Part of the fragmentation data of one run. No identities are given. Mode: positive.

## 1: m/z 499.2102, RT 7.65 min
m/e	norm. int.
160.0338	3
173.0055	3
176.0551	1
177.0607	2
187.0256	8
188.0237	2
227.0416	14
229.0391	1
256.0097	2
256.0411	1
258.0104	4
259.1377	1
260.0183	4
261.0234	1
288.0151	16
289.0162	2
303.0193	2
304.0104	100
305.0135	10
306.0126	14
313.0093	8
331.0217	11
332.0256	3
454.1896	3
472.2013	9
473.2020	4
474.1920	2
497.2817	7

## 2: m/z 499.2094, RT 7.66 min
m/e	norm. int.
171.0113	1
173.0054	2
185.0289	1
187.0221	9
214.0295	1
227.0404	8
258.0070	2
259.1369	1
260.0174	3
286.0017	1
288.0163	15
289.0221	2
304.0109	100
305.0121	9
306.0105	11
308.0308	1
313.0085	9
331.0202	12
333.0241	2
454.1906	3
472.1983	12
473.2067	3
474.1956	2
475.4046	1
497.2759	7

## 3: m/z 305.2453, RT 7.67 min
m/e	norm. int.
195.0948	5
210.0902	6
211.0284	2
252.8740	6
265.1488	7
305.2476	100

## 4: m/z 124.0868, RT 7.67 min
m/e	norm. int.
115.9654	10
124.0879	100

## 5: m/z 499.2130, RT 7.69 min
m/e	norm. int.
98.9852	9
135.1137	15
155.1130	14
157.1236	9
189.1631	10
209.0104	10
227.0462	16
233.1756	10
257.2090	9
258.0028	10
304.0099	100
305.0086	38
307.0036	12
313.2658	9
315.0471	13
331.0194	36
371.2516	11
403.2071	10
443.2837	17
472.1906	10
475.3942	19
476.3894	18
477.4081	9
481.3602	10
481.4639	9
484.1052	9
497.2850	29
497.3804	14

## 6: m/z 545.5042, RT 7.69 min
m/e	norm. int.
119.0869	3
123.1172	20
124.0943	3
124.1257	2
181.0296	2
203.1001	3
207.1321	3
208.1386	3
219.0602	2
266.2272	2
317.3286	2
319.3368	2
359.3333	2
363.2215	2
373.3453	2
404.3499	3
406.3673	4
426.4045	2
470.3934	3
471.3996	2
472.4155	10
473.4160	8
516.4998	2
543.3793	2
543.4268	3
543.4960	11
543.5473	2
545.5047	100

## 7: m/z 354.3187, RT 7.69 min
m/e	norm. int.
77.0058	7
79.0206	5
97.0959	9
101.0434	6
113.0762	9
129.0678	8
131.0867	14
136.0848	8
141.1099	7
153.1858	6
161.0914	10
167.1278	7
169.1565	8
176.0583	6
235.2473	7
270.9906	8
286.2678	5
295.2725	13
312.2884	6
313.2904	27
319.3547	8
331.3025	65
332.3020	17
332.3979	7
333.3206	6
335.2339	6
349.3108	8
354.3183	100

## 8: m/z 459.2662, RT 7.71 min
m/e	norm. int.
97.0964	9
99.1146	12
124.0867	8
143.0229	10
167.1414	14
184.0668	9
208.9317	9
235.0886	12
287.1642	12
291.0735	41
292.0792	5
325.0909	7
347.1429	58
348.1392	10
359.2734	6
374.8573	6
386.1775	7
387.2386	7
403.2088	81
404.2069	12
405.2091	8
415.3560	8
415.7453	6
421.1710	8
425.1964	6
457.2956	12
457.3244	12
459.2666	100

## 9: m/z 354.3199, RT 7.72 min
m/e	norm. int.
99.0628	10
101.0516	11
116.1091	8
117.0742	9
126.9804	5
135.1184	11
139.0747	7
161.0978	14
166.8740	16
177.0885	13
193.1178	9
249.1844	77
249.2309	10
250.2199	7
252.1991	9
265.1817	11
272.8845	6
277.2794	7
295.2687	7
296.2939	7
313.2895	16
314.2972	8
331.3031	42
332.3032	18
337.3159	7
340.2436	6
352.3242	6
354.3163	100

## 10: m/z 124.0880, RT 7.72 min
m/e	norm. int.
123.0910	10
124.0647	2
124.0871	100

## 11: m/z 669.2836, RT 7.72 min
m/e	norm. int.
117.0934	2
187.0224	2
212.0180	3
216.0582	2
219.0454	2
238.0584	2
240.0525	3
241.0397	1
260.9891	2
266.0518	2
268.0445	13
269.0454	2
270.0645	2
284.2910	2
286.0543	35
287.0587	10
288.0509	3
300.0307	2
318.2054	2
383.2983	2
385.2782	2
394.2189	2
454.1783	2
454.2411	100
455.2443	23
456.2479	9
468.2328	2
643.5995	2

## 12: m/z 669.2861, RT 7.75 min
m/e	norm. int.
157.1089	8
160.0826	7
169.0934	7
170.0904	8
180.1104	8
184.0744	11
185.0804	11
187.0285	10
216.0487	8
229.1494	6
231.2339	10
251.0244	9
268.0480	14
286.0512	16
309.1657	7
310.0322	6
310.2777	8
341.2948	7
342.0275	10
355.0694	14
361.1085	8
411.3521	9
454.2427	100
455.2315	18
456.2423	11
463.3075	8
468.2799	9
523.3148	10

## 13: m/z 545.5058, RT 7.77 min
m/e	norm. int.
97.1019	5
105.0011	6
123.0101	2
123.1159	4
165.1623	4
194.1584	2
196.1325	2
197.1657	3
257.2059	3
258.9749	2
271.1713	7
291.2032	4
343.1921	2
406.3680	2
433.2428	2
472.4110	16
473.4214	5
474.4168	3
499.3443	3
500.3601	3
511.3882	3
529.3265	2
529.3920	43
530.4022	4
543.3362	8
543.4045	3
543.4873	11
545.5015	100

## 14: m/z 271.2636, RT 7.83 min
m/e	norm. int.
83.0847	7
90.0613	9
95.0847	10
97.1027	15
103.0786	13
123.1243	8
139.1465	6
163.1442	10
215.1991	6
254.9711	3
255.0878	1
271.2607	100

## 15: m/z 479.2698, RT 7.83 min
m/e	norm. int.
84.0807	11
183.0650	10
184.0716	6
214.0487	8
215.9548	7
239.0077	5
253.0605	12
279.2045	11
283.1069	5
290.0027	17
291.0036	7
292.0043	8
292.0830	6
308.0193	29
309.9990	6
311.0167	6
334.2975	8
337.2704	6
439.3087	6
443.3518	10
459.2495	5
463.2338	6
476.9873	7
477.2827	7
477.3777	5
477.4454	6
477.4652	8
479.2680	100

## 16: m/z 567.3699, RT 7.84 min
m/e	norm. int.
110.0697	12
117.0939	12
189.9677	12
191.0886	10
228.1255	10
249.1494	9
255.1955	11
277.1749	73
278.1750	28
279.1934	60
280.1952	11
294.1521	10
297.1315	11
312.8119	11
313.1767	10
326.1476	10
327.1636	16
329.1753	49
330.2892	9
335.9389	11
337.3098	9
378.1254	12
405.3098	9
425.2096	10
525.2514	11
550.4149	9
565.3399	10
567.3629	100

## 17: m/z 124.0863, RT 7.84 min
m/e	norm. int.
115.9607	7
124.0878	100

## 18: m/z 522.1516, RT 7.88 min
m/e	norm. int.
159.9438	5
187.0207	8
224.0362	8
226.0355	5
240.9667	6
249.9819	5
251.9929	6
269.9937	4
315.9486	6
331.9608	14
332.9601	7
333.9544	100
334.9518	8
334.9900	6
335.9538	63
336.9562	11
337.9479	5
349.9680	4
351.9639	84
352.9678	23
353.9639	82
354.9649	15
519.3765	5
519.4869	5
520.1586	9
520.3666	4
520.4835	8
522.1494	20

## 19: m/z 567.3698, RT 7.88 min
m/e	norm. int.
89.0573	3
113.0696	4
139.1082	6
161.0036	2
203.0167	3
205.1916	2
217.1190	3
231.1463	3
277.1753	47
278.1791	8
279.1878	7
307.1860	2
315.1803	2
326.1588	2
327.1606	25
328.1667	7
329.1726	14
445.2854	4
446.3026	4
447.2960	3
448.3102	2
509.3202	2
529.3778	3
552.4618	3
565.3472	6
565.3869	4
565.5696	4
567.3663	100

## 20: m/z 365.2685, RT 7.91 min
m/e	norm. int.
85.0995	70
105.0014	76
115.0704	44
123.1198	75
196.0366	61
197.0935	90
217.1949	63
221.0980	100
243.2125	38
258.1638	79
293.2861	47
319.1630	53
321.9258	50
323.2951	39
324.3594	60
347.3385	78
363.1719	55

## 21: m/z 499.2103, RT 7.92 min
m/e	norm. int.
137.0151	3
183.0473	4
187.0168	7
188.0394	3
189.0199	4
214.0364	5
226.0341	4
227.0443	3
228.0350	7
256.0393	3
257.9986	4
260.0190	13
288.0153	9
304.0107	100
305.0094	15
306.0105	16
307.0276	3
311.0209	6
313.0279	7
330.9536	5
331.0193	30
333.0167	4
347.8271	3
418.3353	3
427.3214	4
472.2040	10
473.2313	6
499.2093	8

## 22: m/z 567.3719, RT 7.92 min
m/e	norm. int.
102.9869	4
121.0980	3
167.1066	3
169.1930	3
183.1363	4
186.0994	3
207.1741	3
257.2133	3
275.1663	3
277.1789	48
278.1543	4
278.1823	3
278.2898	3
279.1922	5
290.1885	3
294.2145	4
311.3217	4
327.1594	22
328.1577	9
330.1743	4
380.2182	6
412.1486	3
437.9802	3
465.7065	3
491.1034	3
498.4202	3
565.3857	4
567.3690	100

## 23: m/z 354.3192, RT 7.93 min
m/e	norm. int.
80.0461	5
97.0993	4
99.0597	7
101.0425	6
102.0346	3
113.0762	10
127.0960	3
148.0867	5
149.0634	5
164.0643	5
168.8665	5
205.0272	4
225.2153	3
249.1876	6
251.2728	3
285.2599	6
293.2894	4
295.2827	3
296.1916	8
297.1775	5
309.3051	4
313.2906	14
331.3008	68
332.3017	16
333.3073	5
349.3262	5
351.2501	6
354.3203	100

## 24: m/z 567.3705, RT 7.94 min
m/e	norm. int.
97.0997	5
111.1156	4
114.9647	2
121.9947	4
168.1801	2
195.0208	2
211.0237	3
229.1269	2
250.1819	2
277.1767	45
278.1785	5
279.1915	2
291.1963	2
296.1187	2
318.2008	2
327.1563	21
328.1588	3
329.8201	2
332.0287	3
359.1995	3
380.2100	7
381.2051	3
381.9382	3
390.2569	2
399.9464	4
551.4397	3
565.4111	2
567.3682	100

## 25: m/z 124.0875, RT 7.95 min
m/e	norm. int.
115.9657	19
124.0862	100

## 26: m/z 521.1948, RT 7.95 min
m/e	norm. int.
110.0717	17
123.1289	21
184.0691	17
223.0650	24
236.9894	19
242.1037	17
261.2223	13
281.2471	13
282.2856	19
308.0780	19
321.1079	11
329.3282	21
331.9550	22
333.9552	15
334.9990	17
351.1729	17
417.0952	14
430.3637	14
437.2940	12
482.2754	12
488.4363	12
503.4288	24
515.8468	14
519.3306	66
519.3681	30
519.4932	29
519.5321	17
521.1912	100

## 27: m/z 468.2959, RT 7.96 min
m/e	norm. int.
97.0992	73
106.9794	82
107.0883	58
167.0116	37
168.0851	48
181.1999	47
205.9251	36
237.1832	23
266.1821	63
278.2285	47
297.2029	55
300.1573	38
385.2428	64
405.2333	29
413.3884	34
428.2920	53
445.3110	38
465.3241	100
466.2997	38
466.3776	34
466.5271	13
468.2911	99

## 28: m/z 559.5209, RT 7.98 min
m/e	norm. int.
111.1158	9
123.1153	13
132.9945	4
143.0131	4
156.0743	4
163.0717	4
165.1605	6
193.0146	5
215.1259	3
221.1861	4
228.1222	5
251.0379	4
303.1744	3
350.3761	4
379.2122	4
420.3774	13
421.3806	6
422.4013	10
445.7711	3
458.4089	3
486.4291	25
487.4346	6
488.4409	13
557.3118	5
557.3788	3
557.4263	8
557.5091	4
559.5198	100

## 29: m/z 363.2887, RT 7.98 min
m/e	norm. int.
149.1298	43
162.8986	28
165.0912	58
186.0604	31
242.0486	48
255.0923	13
273.1210	40
304.1777	36
320.2654	53
323.2330	22
325.2878	41
343.3480	40
344.2957	35
361.2404	47
361.2789	40
361.3191	26
361.3664	100

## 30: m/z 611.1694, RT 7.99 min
m/e	norm. int.
149.0427	5
207.0338	5
208.0350	4
223.0637	38
224.0635	3
225.0452	9
266.9983	29
281.0517	14
283.0415	3
285.0086	25
287.0101	6
297.0773	5
299.0652	12
300.0649	4
341.0155	6
355.0705	62
356.0704	24
357.0678	15
359.0268	4
360.0240	4
371.1006	100
372.0996	23
373.0966	19
374.0996	4
429.0917	7
445.1227	19
446.1093	5
447.1259	7

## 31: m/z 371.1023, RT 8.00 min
m/e	norm. int.
143.0654	9
149.0479	11
190.0694	8
205.1952	9
241.9473	6
249.9877	6
267.0043	14
268.9652	4
281.0528	8
285.0027	15
285.0745	6
287.0088	6
295.2729	7
300.0709	2
329.0810	8
351.2747	5
355.0679	92
355.2986	4
356.0683	21
357.0549	7
366.3840	7
368.4243	29
369.2426	3
369.4281	100
371.1029	12

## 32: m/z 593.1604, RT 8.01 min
m/e	norm. int.
97.1026	16
181.1546	20
183.1765	31
221.0808	21
226.0966	14
237.1411	14
239.0922	15
265.0117	17
267.0177	17
281.0472	20
285.0070	25
299.0641	57
353.2780	15
355.0716	100
356.0710	16
357.0688	22
357.0902	15
380.1419	14
399.9966	13
401.0080	16
402.0058	15
415.0507	15
429.1228	20
435.2036	15
501.3080	20
515.3929	13
545.3784	18
590.4032	15

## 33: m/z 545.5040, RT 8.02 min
m/e	norm. int.
97.1023	5
105.0005	9
105.0203	5
107.0866	7
120.9979	12
123.1140	11
124.1216	7
137.1282	5
161.0935	6
177.0219	6
193.0195	6
256.1970	6
289.1797	19
341.1702	6
345.2059	16
363.2183	7
399.3549	5
455.4127	12
470.1594	6
472.4220	22
473.4189	15
474.4359	6
483.8915	5
516.3275	6
529.3977	10
530.3931	5
543.4763	7
545.5035	100

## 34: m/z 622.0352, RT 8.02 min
m/e	norm. int.
110.0705	15
121.1089	8
135.0891	7
161.1255	5
169.1552	6
179.1408	6
208.9711	5
225.9306	6
245.9349	8
269.9347	11
270.9129	5
289.9499	9
291.0729	5
293.1295	7
311.9485	5
329.9480	10
355.0750	7
363.1795	6
372.1109	6
374.9478	5
392.0557	7
409.3128	7
459.1207	6
477.9865	6
519.9703	6
538.3188	6
558.0259	6
622.0309	100

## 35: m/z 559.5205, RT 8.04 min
m/e	norm. int.
97.1013	1
123.1148	10
239.1276	1
255.1926	1
290.2546	1
291.0770	4
291.3013	1
292.0818	1
332.2904	1
347.1392	7
348.1456	2
357.3493	2
377.3668	1
402.3741	1
403.2000	10
404.2072	1
420.3836	9
421.3817	3
422.3982	2
459.2616	4
460.2691	1
486.4287	26
487.4301	5
488.4506	5
515.3274	17
516.3293	8
557.4492	1
559.5184	100

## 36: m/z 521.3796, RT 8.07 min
m/e	norm. int.
95.0829	3
99.0788	3
123.1122	2
126.0659	3
143.1042	3
151.1165	2
160.0051	2
201.1499	2
221.1111	3
262.2417	3
264.1323	2
279.1965	3
281.1105	3
293.1414	2
315.1751	2
317.1848	2
318.9992	2
365.3470	2
366.3185	2
377.2631	5
404.3478	2
409.2899	2
419.1017	3
440.3352	2
441.1358	2
519.3241	3
519.3741	4
521.3812	100

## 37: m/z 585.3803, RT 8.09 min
m/e	norm. int.
125.1344	5
136.0483	3
165.0515	5
186.0282	4
192.1828	3
206.0797	3
215.0376	4
224.9896	3
257.1038	4
257.2117	5
260.0398	7
269.1164	3
275.1158	3
295.1901	10
307.1853	3
313.1854	3
329.1839	3
345.1604	3
369.1716	3
382.2042	3
401.1903	4
444.2818	3
455.2510	6
456.2542	3
545.2992	3
567.6376	3
583.3644	89
585.3791	100

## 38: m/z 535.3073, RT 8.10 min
m/e	norm. int.
85.1012	8
97.0978	9
109.0992	19
122.9985	8
123.1229	8
193.1678	11
201.1507	8
206.1965	7
207.2191	9
214.0368	11
224.2084	8
231.0991	10
246.1251	20
312.1699	13
314.1822	9
363.1914	8
364.1742	9
438.3947	9
475.3058	14
491.2511	8
498.4099	8
515.3268	10
515.4136	17
532.3420	8
533.3265	13
533.3773	32
533.4530	8
535.3044	100

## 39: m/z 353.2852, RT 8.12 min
m/e	norm. int.
99.0613	33
100.0639	27
118.0298	23
125.0974	32
129.0920	21
131.0829	21
137.0560	21
139.1443	23
142.1566	21
151.1457	27
169.1167	22
183.1306	19
193.0914	23
205.1901	19
224.0902	23
251.1714	19
259.2028	29
268.9278	24
293.1691	20
295.2753	34
302.1555	34
312.3158	18
313.2942	29
317.3166	31
331.3020	100
332.3147	22
351.1990	25
353.2837	47

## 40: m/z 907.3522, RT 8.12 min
m/e	norm. int.
178.0225	3
180.9981	3
203.1044	5
305.9775	4
307.2110	4
329.9414	3
371.1092	4
377.0476	3
382.1527	4
417.3536	4
433.2955	8
434.3084	8
435.2877	4
471.3623	4
475.4134	6
494.3294	6
499.3315	4
561.3792	3
571.2495	3
601.4797	9
602.4808	7
663.4580	4
746.6142	5
768.2917	3
886.3626	3
889.7131	3
904.4800	3
907.3516	100

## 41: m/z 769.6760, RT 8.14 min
m/e	norm. int.
164.9869	17
179.0010	19
180.9802	7
192.9817	5
194.9942	4
196.9860	4
197.0095	6
199.0082	2
210.9917	9
212.9688	2
213.0123	3
214.9561	3
214.9863	4
229.0027	7
232.9958	2
236.0200	2
252.0190	2
267.0729	2
338.3005	2
429.2449	3
435.2837	5
449.2892	3
451.2722	2
535.2991	2
601.3766	2
767.4683	3
767.7325	2
769.6724	100

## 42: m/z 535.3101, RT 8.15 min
m/e	norm. int.
101.0710	11
117.0494	13
125.0911	10
137.0536	10
171.1015	11
197.9537	11
215.1066	10
230.1272	24
231.1279	10
246.1260	22
279.1901	12
285.2563	12
291.1922	11
312.1732	22
333.2184	13
387.2922	16
396.2115	14
423.3410	12
461.3235	11
471.3410	100
472.3488	42
476.2913	11
515.4532	14
532.3359	27
532.4913	11
533.3362	37
533.4515	13
535.3095	68

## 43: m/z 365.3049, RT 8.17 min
m/e	norm. int.
107.0880	11
121.0990	7
215.9925	15
217.1925	10
247.2557	14
305.2681	10
309.1646	14
318.9896	11
325.2516	12
338.2939	10
345.3434	4
346.3602	9
363.2120	4
363.2805	27
365.3038	100

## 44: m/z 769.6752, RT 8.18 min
m/e	norm. int.
164.9855	9
178.9992	23
179.9987	4
180.9774	3
182.9933	2
194.9960	15
196.9830	3
197.0118	6
198.9881	2
213.0052	6
214.9805	6
228.9985	10
232.9909	2
236.0184	2
249.0758	2
257.0814	2
285.1071	2
306.1032	2
397.2992	2
399.3463	3
417.2785	4
435.2837	2
436.2731	3
440.1898	2
449.2909	3
585.3787	2
690.4783	2
769.6732	100

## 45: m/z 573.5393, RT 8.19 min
m/e	norm. int.
97.0986	3
102.0735	4
123.1161	10
127.0947	4
133.0665	4
141.1297	5
170.1130	4
181.1189	4
181.1571	4
185.1116	4
261.9566	4
295.0197	4
355.2855	5
362.1687	3
371.3698	4
413.2678	6
416.3161	4
419.3133	4
445.3661	4
500.4442	15
501.4462	6
502.4541	3
531.3281	3
571.3694	6
571.4607	3
571.5134	12
571.6534	5
573.5350	100

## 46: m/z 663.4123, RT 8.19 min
m/e	norm. int.
153.1352	5
155.0757	5
165.0974	6
165.1133	9
190.1078	7
224.0615	7
237.1091	6
292.0803	4
293.1657	6
294.2227	9
323.0429	8
345.1610	5
363.2866	4
393.2925	4
399.3178	5
409.2999	4
453.3724	6
461.9500	5
476.1083	7
495.2603	8
551.5041	6
575.3793	6
586.3674	6
605.3557	6
660.1157	7
661.3574	4
661.4885	4
663.4083	100

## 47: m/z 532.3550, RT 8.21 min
m/e	norm. int.
249.0668	23
250.0737	3
289.0919	1
305.1287	31
306.1350	6
346.1683	1
361.1935	62
362.1977	15
363.2063	2
417.2547	44
418.2578	10
419.2678	1
457.2846	2
473.3180	100
474.3201	29
475.3263	4
495.2973	13
513.3647	1
514.3507	1

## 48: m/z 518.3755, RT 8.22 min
m/e	norm. int.
125.0667	2
191.1471	2
195.1295	3
229.0966	2
249.0676	40
250.0731	2
269.1348	2
305.1315	27
306.1311	8
316.1918	3
361.1922	66
362.1949	16
403.3163	2
417.2552	39
418.2604	10
419.2686	5
457.3425	3
457.3787	3
471.3471	4
473.2715	3
473.3165	100
473.3846	2
474.2717	2
474.3232	36
475.3282	6
479.3295	2
499.3533	2
518.3753	37

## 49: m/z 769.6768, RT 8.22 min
m/e	norm. int.
164.9859	7
179.0007	36
180.9771	4
181.9758	3
194.9972	10
197.0130	10
198.9691	3
199.9925	4
210.9993	3
213.0052	6
214.9860	5
215.0215	3
220.0251	4
229.0013	10
263.0916	4
263.1131	3
267.0921	3
281.1046	7
297.0911	3
413.2617	4
414.2671	3
417.2548	4
431.2760	3
435.2753	5
495.3026	6
498.3746	3
765.7543	3
769.6738	100

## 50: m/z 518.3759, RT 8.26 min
m/e	norm. int.
117.1215	2
170.0347	2
177.1459	3
179.1400	4
185.0562	3
216.1880	2
235.0507	4
249.0645	6
250.8176	3
255.0526	3
263.1111	2
277.1308	4
305.1277	13
306.1339	8
307.1934	2
308.1403	2
361.1917	10
443.1815	3
445.1924	3
446.2617	2
457.3187	2
459.2960	6
473.3123	14
474.3153	5
483.3980	2
503.1037	4
515.3322	100
516.3370	52

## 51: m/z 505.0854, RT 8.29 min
m/e	norm. int.
148.0690	13
235.0523	15
291.1164	17
292.1154	21
305.2482	15
326.9590	16
341.2866	14
346.1608	14
347.1804	87
348.1731	27
350.9348	16
400.9792	42
401.9890	34
402.9827	42
403.2325	34
419.9929	15
444.4044	16
459.3007	68
473.2887	14
475.8553	17
489.0528	100
490.0550	22
491.0479	30
493.0434	13
502.2969	15
503.4218	21
503.4622	20
503.5273	16

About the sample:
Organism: Homo sapiens
Instrument: maXis
Clinical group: severe dental caries
Method: C18 reverse phase, ESI positive, maXis
Material: saliva
Dentition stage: Mixed
Extract: methanol-water (4:1)
Title: Children Saliva
Tags: Saliva Childhood Caries Health
Repository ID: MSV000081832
